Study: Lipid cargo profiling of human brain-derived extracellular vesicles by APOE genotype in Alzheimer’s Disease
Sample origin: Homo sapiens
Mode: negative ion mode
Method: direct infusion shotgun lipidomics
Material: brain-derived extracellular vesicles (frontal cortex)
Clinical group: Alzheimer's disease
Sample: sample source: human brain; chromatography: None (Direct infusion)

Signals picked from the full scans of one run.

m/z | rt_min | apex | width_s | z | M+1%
620.946 | 0.03 | 1.2e5 | 20 | - | -
659.949 | 0.04 | 6.8e5 | 17 | - | -
592.951 | 0.04 | 6.2e5 | 16 | - | -
584.953 | 0.04 | 6.0e5 | 16 | - | -
742.943 | 0.04 | 5.7e5 | 13 | - | -
856.540 | 0.04 | 2.7e5 | 42 | - | -
854.938 | 0.04 | 2.6e5 | 10 | - | -
754.944 | 0.04 | 2.6e5 | 9 | - | -
920.929 | 0.04 | 2.4e5 | 12 | 1 | 26
693.447 | 0.04 | 2.1e5 | 9 | - | -
904.934 | 0.04 | 1.8e5 | 8 | - | -
826.942 | 0.04 | 1.8e5 | 14 | - | -
804.941 | 0.04 | 1.6e5 | 10 | - | -
638.955 | 0.04 | 1.6e5 | 8 | - | -
970.926 | 0.04 | 1.6e5 | 8 | - | -
688.952 | 0.04 | 1.6e5 | 15 | - | -
870.932 | 0.04 | 1.5e5 | 9 | - | -
738.950 | 0.04 | 1.4e5 | 9 | - | -
788.946 | 0.04 | 1.3e5 | 9 | - | -
838.943 | 0.04 | 1.2e5 | 12 | - | -
876.939 | 0.04 | 1.2e5 | 11 | - | -
733.939 | 0.04 | 1.1e5 | 7 | - | -
810.948 | 0.04 | 1.0e5 | 10 | - | -
938.937 | 0.04 | 1.0e5 | 13 | - | -
988.933 | 0.04 | 1.0e5 | 13 | - | -
909.430 | 0.04 | 9.5e4 | 18 | - | -
886.946 | 0.04 | 9.3e4 | 9 | - | -
785.445 | 0.04 | 8.5e4 | 4 | - | -
570.967 | 0.04 | 8.4e4 | 4 | - | -
852.941 | 0.04 | 7.9e4 | 9 | - | -
784.438 | 0.04 | 7.5e4 | 13 | - | -
902.938 | 0.04 | 7.4e4 | 6 | - | -
880.949 | 0.04 | 7.2e4 | 14 | - | -
952.935 | 0.04 | 6.2e4 | 6 | - | -
802.946 | 0.04 | 6.1e4 | 5 | - | -
806.956 | 0.04 | 5.3e4 | 3 | - | -
734.944 | 0.05 | 2.9e5 | 14 | - | -
625.946 | 0.05 | 2.8e5 | 14 | - | -
650.945 | 0.05 | 2.5e5 | 8 | - | -
674.953 | 0.05 | 2.4e5 | 14 | - | -
